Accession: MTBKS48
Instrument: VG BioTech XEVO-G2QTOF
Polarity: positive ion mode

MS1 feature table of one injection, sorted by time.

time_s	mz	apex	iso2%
599	992.654	4.5e2	-
600	907.595	5.1e2	-
600	950.630	6.6e2	-
600	949.601	4.5e2	-
600	393.231	4.4e2	-
600	615.427	1.0e3	-
600	814.417	8.7e2	-
600	775.468	8.3e2	10
600	1270.793	8.0e2	32
600	992.700	8.9e2	-
600	813.440	8.4e2	-
600	184.075	5.7e2	-
600	907.582	4.8e2	-
600	534.291	6.6e2	-
600	297.150	5.9e2	-
600	595.391	5.2e2	-
600	569.347	4.2e2	-
600	314.035	5.6e2	-
601	499.350	1.1e3	-
601	993.667	5.1e2	-
601	314.278	6.2e2	-
601	950.640	5.9e2	-
601	524.301	1.2e3	20
601	478.324	1.1e3	-
601	240.101	6.7e2	-
601	277.179	6.6e2	-
601	184.986	6.9e2	-
601	820.527	5.0e2	-
601	314.031	6.9e2	-
601	437.293	4.8e2	-
602	524.803	6.8e2	-
602	337.276	6.1e2	-
602	297.145	8.3e2	-
602	534.294	6.4e2	-
602	813.422	7.4e2	-
602	184.072	5.8e2	-
602	277.182	4.1e2	-
603	614.405	8.1e2	-
603	522.356	9.7e2	-
603	314.032	5.5e2	-
603	613.403	8.5e2	-
604	240.096	3.9e2	-
604	392.173	5.6e2	-
604	90.507	5.0e2	-
604	296.230	5.4e2	-
604	141.983	5.3e2	-
605	522.346	6.9e2	-
605	503.233	5.0e2	-
606	607.427	5.0e2	-
606	787.502	7.4e2	-
606	607.437	7.0e2	-
606	504.231	5.2e2	-
606	787.518	4.0e2	-
606	111.521	3.9e2	-
607	313.228	4.4e2	-
609	156.989	4.6e2	-
609	140.997	4.7e2	-
609	322.276	5.6e2	-
609	481.312	7.1e2	-
609	116.071	4.0e2	-
610	223.989	4.2e2	-
610	184.990	4.2e2	-
610	277.218	8.1e2	-
610	90.507	5.1e2	-
611	130.051	4.2e2	-
611	481.306	5.6e2	-
611	462.299	4.4e2	-
612	184.989	4.7e2	-
612	295.227	4.2e2	-
612	597.411	5.7e2	-
613	597.427	5.6e2	-
613	279.095	4.5e2	-
613	641.444	4.5e2	-
613	335.260	4.3e2	-
613	184.983	4.3e2	-
615	579.403	4.8e2	-
616	599.414	3.9e2	-
616	184.986	5.9e2	-
616	223.989	4.7e2	-
616	522.366	6.1e2	-
617	90.508	5.0e2	-
617	771.517	8.2e2	-
617	772.501	4.6e2	-
617	597.410	6.9e2	-
617	495.249	6.2e2	-
617	933.538	5.2e2	-
618	934.565	6.3e2	-
618	933.570	6.5e2	-
618	184.989	5.7e2	-
618	629.406	3.9e2	-
618	150.029	4.1e2	-
618	495.240	7.6e2	-
618	223.991	4.9e2	-
619	772.508	6.7e2	-
619	933.550	6.8e2	-
619	184.985	6.4e2	-
619	401.292	1.1e3	-
619	401.286	8.3e2	-
619	771.499	7.5e2	-
620	184.989	5.1e2	-
620	90.508	4.4e2	-
621	90.506	4.1e2	-
621	277.211	3.9e2	-
622	223.988	5.3e2	-
622	113.016	4.0e2	-
622	184.987	6.9e2	-
622	116.071	4.2e2	-
622	90.507	4.1e2	-
625	279.094	4.0e2	-
625	223.995	3.9e2	-
625	595.396	5.1e2	-
626	110.021	4.1e2	-
626	756.552	5.0e2	-
626	252.200	4.5e2	-
626	309.118	7.6e2	-
626	613.410	4.4e2	-
626	625.455	4.1e2	-
626	141.986	4.0e2	-
626	743.463	6.9e2	-
626	233.191	4.2e2	-
626	744.475	4.5e2	-
627	156.992	3.9e2	-
627	548.368	7.3e2	-
627	595.402	5.9e2	-
627	582.418	5.8e2	-
627	223.986	5.1e2	-
627	581.416	1.1e3	-
628	223.990	5.9e2	-
628	468.308	4.8e2	-
628	501.377	4.5e2	-
629	111.521	4.3e2	-
629	130.050	3.9e2	-
629	583.436	4.9e2	-
630	90.507	5.5e2	-
630	111.522	5.2e2	-
630	511.356	4.0e2	-
630	644.287	5.0e2	-
630	141.981	4.6e2	-
631	227.203	6.3e2	-
631	184.985	8.0e2	-
631	227.200	5.2e2	-
632	642.436	6.1e2	-
632	279.092	4.0e2	-
633	623.435	6.3e2	-
633	182.962	4.2e2	-
633	223.989	6.5e2	-
633	643.455	5.2e2	-
633	803.486	3.9e2	-
633	140.995	4.4e2	-
633	430.210	4.4e2	-
633	186.983	4.3e2	-
634	223.986	5.1e2	-
634	609.451	4.0e2	-
634	623.428	6.7e2	-
635	223.987	6.4e2	-
635	756.563	5.2e2	-
635	178.990	4.9e2	-
635	354.264	4.6e2	-
636	335.258	8.6e2	-
636	262.224	4.0e2	-
636	756.550	5.6e2	-
636	182.964	6.5e2	-
637	243.210	7.2e2	-
637	111.522	5.3e2	-
638	184.985	9.4e2	-
638	141.984	6.6e2	-
639	90.507	6.5e2	-
639	756.558	5.2e2	-
639	780.546	4.6e2	-
640	223.988	6.6e2	-
640	90.510	4.3e2	-
640	111.520	4.1e2	-
640	313.274	4.7e2	-
640	141.982	4.6e2	-
641	111.524	4.0e2	-
641	560.421	5.0e2	-
641	313.269	4.2e2	-
641	560.428	9.1e2	-
641	757.554	3.9e2	-
641	419.327	5.1e2	-
641	223.987	4.8e2	-
642	324.291	6.0e2	-
642	497.362	4.9e2	-
642	163.148	4.0e2	-
642	560.421	4.9e2	-
643	173.134	4.5e2	-
643	269.176	4.0e2	-
643	111.523	4.2e2	-
643	336.268	4.1e2	-
643	381.224	3.9e2	-
643	149.133	4.2e2	-
643	161.134	3.9e2	-
643	112.017	8.4e2	-
644	263.232	5.2e2	-
644	583.434	4.1e2	-
644	135.117	4.0e2	-
644	309.205	5.9e2	-
644	173.131	4.5e2	-
645	625.437	7.1e2	-
645	335.255	9.0e2	-
645	625.450	9.0e2	-
646	583.437	5.5e2	-
646	757.564	4.1e2	-
646	583.428	4.4e2	-
647	639.434	4.1e2	-
647	366.296	4.4e2	-
647	967.562	4.1e2	-
647	756.558	8.5e2	-
648	366.302	8.3e2	-
648	111.117	4.4e2	-
648	757.553	5.3e2	-
649	805.506	6.2e2	-
649	781.562	5.5e2	-
649	368.430	5.8e2	-
650	757.568	5.9e2	-
650	615.441	6.0e2	-
650	335.258	4.0e2	-
650	597.423	6.8e2	-
650	778.498	4.6e2	-
650	777.468	4.4e2	-
650	616.420	5.6e2	-
650	614.489	4.9e2	-
650	279.096	4.5e2	-
650	285.244	4.3e2	-
650	643.445	4.7e2	-
650	597.413	8.1e2	-
650	275.199	5.7e2	-
650	674.451	4.1e2	-
650	643.454	6.8e2	-
651	778.536	7.3e2	-
651	613.413	5.8e2	-
651	805.526	4.7e2	-
651	782.588	5.9e2	-
651	285.239	4.2e2	-
651	615.420	1.0e3	-
651	674.437	5.1e2	-
651	614.476	4.1e2	-
651	641.443	7.3e2	-
651	599.431	5.8e2	-
651	359.318	3.9e2	-
651	524.371	9.8e2	-
651	609.270	9.7e2	-
651	279.096	7.3e2	-
651	772.514	6.7e2	-
651	624.433	4.9e2	-
651	754.526	4.8e2	-
652	778.530	9.2e2	-
652	599.410	9.1e2	-
652	625.459	4.3e2	-
652	623.431	8.0e2	-
652	644.491	5.1e2	-
652	595.270	4.3e2	-
652	771.504	1.1e3	-
652	613.484	6.6e2	-
652	784.589	6.5e2	-
652	665.421	4.7e2	-
652	617.419	8.8e2	-
652	845.484	5.4e2	-
652	381.242	4.2e2	-
652	283.262	9.5e2	-
652	595.251	9.3e2	-
652	759.570	1.1e3	-
652	613.403	6.3e2	-
652	616.407	4.9e2	-
652	582.410	4.1e2	-
653	422.380	7.2e2	-
653	772.497	6.7e2	-
653	635.420	4.9e2	-
653	621.403	4.4e2	-
653	614.475	6.8e2	-
653	600.474	6.3e2	-
653	112.017	5.0e2	-
653	503.345	3.9e2	-
653	738.505	3.9e2	-
653	279.100	5.1e2	-
653	650.436	4.9e2	-
653	149.931	4.2e2	-
653	655.264	8.3e2	-
653	617.428	8.2e2	-
653	641.441	5.6e2	-
653	267.265	5.5e2	-
653	714.471	5.4e2	-
653	600.468	7.4e2	-
653	655.288	6.7e2	-
653	940.574	6.0e2	-
653	171.147	4.0e2	-
653	606.262	3.9e2	-
653	690.460	5.3e2	-
653	617.408	5.3e2	-
653	641.430	4.1e2	-
653	190.959	3.9e2	-
653	961.515	6.1e2	-
653	690.473	5.0e2	-
653	962.493	9.4e2	-
653	778.538	9.1e2	-
653	577.379	7.9e2	-
653	621.399	6.4e2	-
653	650.434	6.0e2	-
653	615.429	5.7e2	-
653	714.464	5.0e2	-
653	754.499	4.4e2	-
653	611.395	4.1e2	-
654	615.403	8.3e2	-
654	940.554	8.0e2	-
654	623.428	6.9e2	-
654	267.269	5.2e2	-
654	584.470	4.2e2	-
654	556.437	8.7e2	-
654	779.526	5.1e2	-
654	510.431	6.2e2	-
654	923.530	5.5e2	38
654	941.578	4.4e2	-
654	761.485	1.0e3	-
654	614.485	9.5e2	-
654	577.370	6.3e2	-
654	540.443	5.5e2	-
654	616.423	8.4e2	-
654	962.473	5.6e2	-
654	784.577	5.6e2	-
654	524.368	4.3e2	-
654	779.538	4.2e2	-
654	533.345	9.9e2	-
654	355.275	6.9e2	-
654	406.290	5.4e2	-
654	512.414	1.1e3	-
654	496.410	6.1e2	-
654	674.462	4.1e2	-
654	627.460	1.1e3	-
654	540.449	7.5e2	-
654	110.019	4.4e2	-
654	596.393	3.9e2	-
656	713.474	1.0e3	-
656	407.331	1.0e3	-
656	635.389	9.8e2	-
656	569.346	7.4e2	-
656	496.427	7.1e2	-
656	583.414	5.3e2	-
656	554.453	4.9e2	-
656	371.250	4.5e2	-
656	630.436	1.1e3	-
656	496.418	8.7e2	-
656	601.421	8.3e2	-
656	468.389	7.1e2	-
656	649.413	6.2e2	-
656	242.249	4.8e2	-
656	453.405	4.6e2	-
656	445.291	9.4e2	-
656	526.430	8.0e2	-
656	409.372	7.8e2	-
656	633.402	6.0e2	-
656	317.210	4.0e2	-
656	315.195	3.9e2	-
656	510.437	1.1e3	-
656	381.244	1.0e3	-
656	482.406	8.6e2	-
656	421.348	7.7e2	-
656	167.107	6.4e2	-
656	641.449	5.8e2	-
656	986.593	5.1e2	-
656	609.445	4.3e2	-
656	633.417	1.1e3	-
656	674.446	5.7e2	-
656	700.479	4.6e2	-
656	659.484	1.1e3	-
656	781.562	9.8e2	-
656	601.412	8.5e2	-
656	635.412	8.0e2	-
656	358.250	4.1e2	-
656	614.497	4.7e2	-
656	661.412	4.0e2	-
656	781.543	7.8e2	-
656	697.407	7.1e2	-
657	221.154	3.8e2	-
657	547.360	9.6e2	-
657	595.382	5.3e2	-
657	503.088	4.6e2	-
657	679.432	4.4e2	-
657	723.464	4.3e2	-
657	378.358	4.1e2	-
657	501.084	1.2e3	-
657	510.433	1.1e3	-
657	381.239	1.0e3	-
657	415.276	6.6e2	-
657	190.955	5.9e2	-
657	961.505	4.8e2	-
657	333.299	4.7e2	-
657	635.398	4.6e2	-
657	460.309	4.5e2	-
657	445.108	4.3e2	-
657	627.470	6.0e2	-
657	406.298	5.6e2	-
657	151.096	4.8e2	-
657	625.434	4.5e2	-
657	467.419	4.4e2	-
657	223.064	1.1e3	-
657	298.087	5.3e2	-
657	964.526	4.8e2	-
657	704.502	4.7e2	-
657	654.386	4.4e2	-
657	636.414	4.1e2	-
